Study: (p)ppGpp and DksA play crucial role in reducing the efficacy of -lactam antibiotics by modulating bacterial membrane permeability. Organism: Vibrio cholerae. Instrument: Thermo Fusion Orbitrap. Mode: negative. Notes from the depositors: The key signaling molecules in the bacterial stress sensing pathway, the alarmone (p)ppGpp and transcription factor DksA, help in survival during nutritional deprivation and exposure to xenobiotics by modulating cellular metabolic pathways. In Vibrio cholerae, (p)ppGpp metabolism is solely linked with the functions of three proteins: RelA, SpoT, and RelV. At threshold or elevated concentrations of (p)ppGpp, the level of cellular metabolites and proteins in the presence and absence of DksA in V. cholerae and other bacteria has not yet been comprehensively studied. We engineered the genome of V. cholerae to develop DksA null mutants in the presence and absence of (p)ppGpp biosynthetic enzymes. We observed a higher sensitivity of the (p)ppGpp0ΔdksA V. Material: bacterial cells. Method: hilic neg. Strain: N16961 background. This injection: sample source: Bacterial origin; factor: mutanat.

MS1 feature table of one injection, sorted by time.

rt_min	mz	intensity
0.11	85.0041	4.7e3
0.14	305.0820	2.0e4
0.14	220.8533	1.4e4
0.14	222.8503	1.1e4
0.14	187.8610	6.1e3
0.17	232.9755	5.0e4
0.17	446.6225	6.2e3
0.17	298.9110	4.9e3
0.17	244.8898	4.8e3
0.20	213.0558	1.6e4
0.20	158.8466	1.3e4
0.20	161.8422	9.3e3
0.20	166.8365	6.7e3
0.20	70.9458	5.5e3
0.20	296.8825	5.3e3
0.20	261.8926	5.2e3
0.23	186.8835	5.6e3
0.23	215.9601	5.5e3
0.23	506.6041	5.1e3
0.23	598.5972	5.0e3
0.23	430.6741	4.7e3
0.23	504.6069	4.6e3
0.26	160.8436	1.5e4
0.26	763.3154	5.3e3
0.26	264.8378	4.8e3
0.26	334.7835	4.6e3
0.29	280.8196	5.8e3
0.29	145.0869	5.6e3
0.29	558.7378	5.1e3
0.32	202.9604	5.1e3
0.32	131.0712	5.0e3
0.35	184.8864	6.6e3
0.35	416.8476	5.7e3
0.35	426.6875	5.3e3
0.35	346.8072	5.1e3
0.35	285.2712	5.1e3
0.38	192.8633	5.7e3
0.38	498.6620	5.7e3
0.41	680.4282	4.7e3
0.47	102.0640	5.5e3
0.47	418.3258	5.4e3
0.49	158.9116	7.6e3
0.49	468.2476	5.2e3
0.49	474.7763	5.2e3
0.52	336.7807	4.8e3
0.55	459.0426	6.7e3
0.55	294.9242	6.5e3
0.55	509.5786	5.7e3
0.55	374.9854	4.8e3
0.58	526.6620	5.9e3
0.58	207.1391	5.3e3
0.58	504.6540	5.2e3
0.58	676.4050	5.1e3
0.58	472.7790	5.0e3
0.58	648.5248	4.8e3
0.61	694.4045	5.8e3
0.61	212.9209	5.7e3
0.61	502.6176	5.1e3
0.61	306.8536	4.9e3
0.61	448.6199	4.7e3
0.64	155.0016	4.8e4
0.64	169.8769	7.5e3
0.64	219.1754	4.9e3
0.64	382.8726	4.6e3
0.67	108.0215	6.4e3
0.67	298.7520	5.5e3
0.67	202.9604	4.9e3
0.70	142.0508	4.8e3
0.73	360.8253	6.4e3
0.76	498.6622	5.4e3
0.76	344.9313	4.6e3
0.79	194.9059	1.5e4
0.79	328.7491	4.9e3
0.79	85.9994	4.7e3
0.82	527.2720	1.3e4
0.82	213.8798	1.2e4
0.82	298.1012	9.5e3
0.82	190.8611	9.1e3
0.85	117.9285	3.0e4
0.85	143.9154	1.4e4
0.85	114.9339	1.4e4
0.85	261.8925	5.0e3
0.88	489.2777	3.6e4
0.88	259.8164	2.3e4
0.88	349.2418	2.2e4
0.88	661.4394	1.9e4
0.88	381.2468	1.9e4
0.88	341.1797	1.4e4
0.88	433.2150	1.2e4
0.88	100.9334	9.1e3
0.88	135.9023	7.2e3
0.91	397.2267	4.9e4
0.91	395.1300	3.4e4
0.91	349.1093	2.3e4
0.91	425.2581	2.1e4
0.91	266.1477	2.1e4
0.91	367.2314	2.1e4
0.94	199.8050	5.3e4
0.94	659.4665	4.8e4
0.94	323.1689	4.7e4
0.94	337.1845	4.4e4
0.94	657.4503	3.8e4
0.94	309.1535	2.1e4
0.94	685.4820	2.1e4
0.94	284.1743	8.8e3
1.00	250.1451	5.3e4
1.00	761.4979	5.0e4
1.00	733.4666	4.7e4
1.00	663.4246	3.4e4
1.03	155.8655	4.5e4
1.03	132.9001	4.4e4
1.03	127.0035	3.0e4
1.05	349.2052	5.3e4
1.05	643.4346	4.5e4
1.05	315.2542	4.3e4
1.05	337.2362	4.2e4
1.05	311.0995	4.0e4
1.05	355.1811	3.8e4
1.05	616.4700	3.4e4
1.05	313.2386	2.4e4
1.05	241.1451	1.9e4
1.05	91.0219	1.7e4
1.09	445.3535	5.1e4
1.09	211.1341	4.7e4
1.09	329.1472	4.3e4
1.09	329.0470	3.4e4
1.09	224.0280	1.6e4
1.09	177.0920	1.4e4
1.12	166.0509	4.5e4
1.12	323.2227	4.3e4
1.12	287.2229	3.7e4
1.12	240.0596	3.4e4
1.15	270.2077	5.2e4
1.15	197.1547	4.0e4
1.15	395.3168	2.8e4
1.15	351.2192	2.7e4
1.15	185.1546	1.8e4
1.15	311.2229	1.3e4
1.17	489.2131	4.7e4
1.17	110.9578	2.3e4
1.17	225.1497	2.2e4
1.17	139.0035	1.8e4
1.17	169.0869	1.6e4
1.17	227.1654	1.2e4
1.17	422.2259	8.4e3
1.20	213.1497	5.2e4
1.20	182.0458	4.2e4
1.20	209.1547	3.9e4
1.20	445.1870	3.7e4
1.20	523.3043	3.5e4
1.20	567.2352	2.3e4
1.20	132.9001	2.1e4
1.20	137.8917	1.7e4
1.20	373.1871	7.2e3
1.20	149.0243	6.3e3
1.23	581.2502	4.9e4
1.23	163.0763	4.6e4
1.23	505.2082	4.1e4
1.23	146.0246	3.9e4
1.23	137.9177	3.3e4
1.23	285.2073	1.9e4
1.23	155.0713	1.9e4
1.23	145.9496	1.7e4
1.23	234.0773	1.7e4
1.23	870.5332	1.6e4
1.23	113.0606	1.4e4
1.23	369.2203	1.4e4
1.23	185.0819	1.3e4
1.23	199.1340	1.3e4
1.23	357.7190	1.2e4
1.23	159.9653	1.0e4
1.23	141.0920	8.4e3
1.23	118.0409	4.9e3
1.26	255.8222	4.9e4
1.26	257.8192	4.7e4
1.26	129.0919	4.6e4
1.26	119.9468	4.1e4
1.26	112.9879	4.0e4
1.26	187.1339	2.9e4
1.26	141.9236	2.0e4
1.26	453.2266	2.0e4
1.26	359.7160	1.9e4
1.26	71.0137	1.9e4
1.26	164.0352	1.8e4
1.26	467.2441	1.6e4
1.26	817.4998	1.5e4
1.26	285.7834	1.5e4
1.26	121.9439	1.3e4
1.26	242.9854	1.2e4
1.26	317.1608	1.1e4
1.26	305.1608	1.1e4
1.26	160.9114	9.4e3
1.26	114.0195	9.3e3
1.26	217.8801	9.1e3
1.26	116.0797	7.2e3
1.26	326.1879	6.3e3
1.26	93.0344	5.8e3
1.29	746.4983	4.1e4
1.29	99.0086	3.7e4
1.29	772.5140	2.1e4
1.29	177.0557	2.0e4
1.29	200.0928	1.9e4
1.29	191.1077	1.5e4
1.29	158.9117	1.0e4
1.29	129.0193	1.0e4
1.29	167.8775	9.5e3
1.29	346.9283	8.6e3
1.29	363.2027	7.7e3
1.29	248.1739	7.1e3
1.29	123.9019	6.7e3
1.29	406.9495	6.4e3
1.29	329.1608	6.4e3
1.32	149.0607	5.3e4
1.32	247.0097	5.2e4
1.32	222.0231	4.3e4
1.32	269.1397	3.7e4
1.32	744.4825	3.1e4
1.32	145.0869	2.0e4
1.32	185.1183	1.9e4
1.32	198.0408	1.5e4
1.32	246.0257	1.4e4
1.32	871.4750	1.3e4
1.32	185.0091	1.3e4
1.32	187.0975	1.1e4
1.32	257.1395	9.4e3
1.32	85.0293	7.0e3
1.32	124.0402	5.0e3
1.35	241.0732	5.3e4
1.35	409.2363	4.8e4
1.35	179.0349	3.2e4
1.35	136.0403	3.1e4
1.35	407.2206	2.8e4
1.35	147.0450	2.5e4
1.35	475.1609	2.2e4
1.35	606.3786	2.2e4
1.35	435.2521	2.1e4
1.35	159.1025	1.3e4
1.35	243.1239	1.1e4
1.35	830.5193	1.0e4
1.35	315.1815	9.4e3
1.35	199.0976	8.7e3
1.35	273.1345	8.3e3
1.35	259.1553	7.4e3
1.38	552.2268	5.0e4
1.38	158.0610	4.5e4
1.38	524.1954	4.3e4
1.38	313.1196	3.4e4
1.38	126.0018	3.4e4
1.38	440.2424	2.9e4
1.38	466.2579	2.5e4
1.38	99.0450	2.4e4
1.38	832.5357	2.2e4
1.38	161.0818	1.8e4
1.38	526.1933	1.5e4
1.38	173.1183	1.4e4
1.38	157.0505	1.3e4
1.38	313.1294	1.2e4
1.38	143.0348	8.0e3
1.38	74.0245	7.2e3
1.41	232.9755	3.2e4
1.41	528.2079	2.8e4
1.41	224.1657	2.3e4
1.41	187.0248	2.1e4
1.41	172.0978	2.1e4
1.41	600.1439	1.9e4
1.41	602.1406	1.6e4
1.41	314.2088	1.4e4
1.41	142.0201	1.1e4
1.41	130.0872	8.5e3
1.41	127.0763	7.5e3
1.41	139.9754	7.3e3
1.41	100.0038	6.9e3
1.41	158.0457	6.5e3
1.44	117.0556	1.8e4
1.44	98.9667	1.3e4
1.44	236.9714	1.1e4
1.44	158.9950	1.0e4
1.44	142.9171	7.7e3
1.47	143.9155	4.1e4
1.47	356.1036	4.0e4
1.47	231.9504	3.3e4
1.47	296.0825	2.6e4
1.47	234.9759	2.4e4
1.47	202.9874	2.2e4
1.47	201.0255	2.2e4
1.47	135.9023	9.2e3
1.47	95.0249	8.9e3
1.47	154.8494	8.1e3
1.47	192.9586	7.2e3
1.47	152.8513	7.2e3
1.47	187.0098	6.6e3
1.47	171.9468	6.6e3
1.47	254.9681	6.0e3
1.47	238.8011	5.4e3
1.47	116.0351	5.1e3
1.50	243.1716	4.8e4
1.50	99.9256	2.2e4
1.50	184.9858	1.2e4
1.50	314.7310	9.2e3
1.50	391.0212	8.7e3
1.50	169.8769	8.1e3
1.50	164.0716	8.0e3
1.50	116.0715	7.7e3
1.50	278.8221	6.7e3
1.50	316.7283	5.7e3
1.50	146.9644	5.3e3
1.50	136.9967	5.2e3
1.53	162.0784	3.7e4
1.53	342.0880	2.2e4
1.53	170.9701	1.6e4
1.53	119.0168	1.4e4
1.53	162.9380	1.0e4
1.53	314.8850	8.6e3
1.53	382.1371	8.3e3
1.53	118.9694	7.9e3
1.53	177.9031	6.7e3
1.53	357.1166	6.6e3
1.53	172.9579	6.4e3
1.53	328.2245	6.4e3
1.53	118.0409	5.5e3
1.53	340.7286	5.2e3
1.53	400.8441	4.9e3
1.56	332.0947	5.2e4
1.56	134.0471	4.0e4
1.56	340.1264	3.3e4
1.56	294.1210	2.0e4
1.56	276.8249	1.2e4
1.56	143.9784	1.2e4
1.56	130.9572	1.1e4
1.56	118.9268	1.1e4
1.56	282.8088	1.1e4
1.56	187.9603	9.1e3
1.56	280.8117	8.9e3
1.56	229.9889	6.9e3
1.56	120.9287	6.3e3
1.56	302.8668	6.3e3
1.56	388.6638	6.2e3
1.56	254.9833	5.6e3
1.56	169.0118	5.1e3
1.56	408.9466	5.0e3
1.56	372.6896	4.8e3
1.56	154.9960	4.7e3
1.56	92.0252	4.7e3
1.59	133.0505	2.3e4
1.59	91.0035	1.6e4
1.59	300.8693	1.6e4
1.59	290.8405	1.4e4
1.59	190.8611	1.1e4
1.59	374.8019	7.8e3
1.59	310.8982	7.1e3
1.59	312.7338	7.0e3
1.59	382.8864	6.6e3
1.59	364.7730	6.5e3
1.59	384.8307	6.1e3
1.59	171.9862	6.1e3
1.59	507.5813	6.0e3
1.59	382.7393	5.8e3
1.59	285.2712	5.4e3
1.59	338.9294	5.3e3
1.59	390.6613	4.7e3
1.62	317.0993	4.2e4
1.62	160.9412	3.9e4
1.62	120.9276	2.6e4
1.62	174.0230	2.4e4
1.62	303.0836	2.4e4
1.62	320.0737	2.1e4
1.62	134.9433	1.9e4
1.62	345.0941	1.6e4
1.62	268.7932	1.4e4
1.62	106.0409	1.3e4
1.62	93.0344	1.3e4
1.62	247.9557	1.3e4
1.62	292.8376	1.0e4
1.62	140.9860	9.6e3
1.62	104.9537	7.8e3
1.62	169.8771	7.7e3
1.62	372.9885	7.5e3
1.62	88.0402	7.4e3
1.62	375.0138	7.3e3
1.62	158.9117	7.3e3
1.62	286.8537	6.6e3
1.62	376.7993	6.4e3
1.62	226.9367	6.3e3
1.62	284.8954	6.3e3
1.62	185.0222	6.2e3
1.62	380.8893	5.1e3
1.65	117.9285	4.4e4
1.65	118.9181	4.3e4
1.65	135.9208	4.0e4
1.65	102.9567	2.0e4
1.65	257.0781	1.6e4
1.65	266.7960	1.2e4
1.65	146.9658	1.1e4
1.65	287.0886	1.0e4
1.65	359.7159	9.2e3
1.65	342.7258	8.6e3
1.65	310.8039	8.1e3
1.65	366.7705	7.9e3
1.65	308.8066	7.6e3
1.65	227.0050	7.6e3
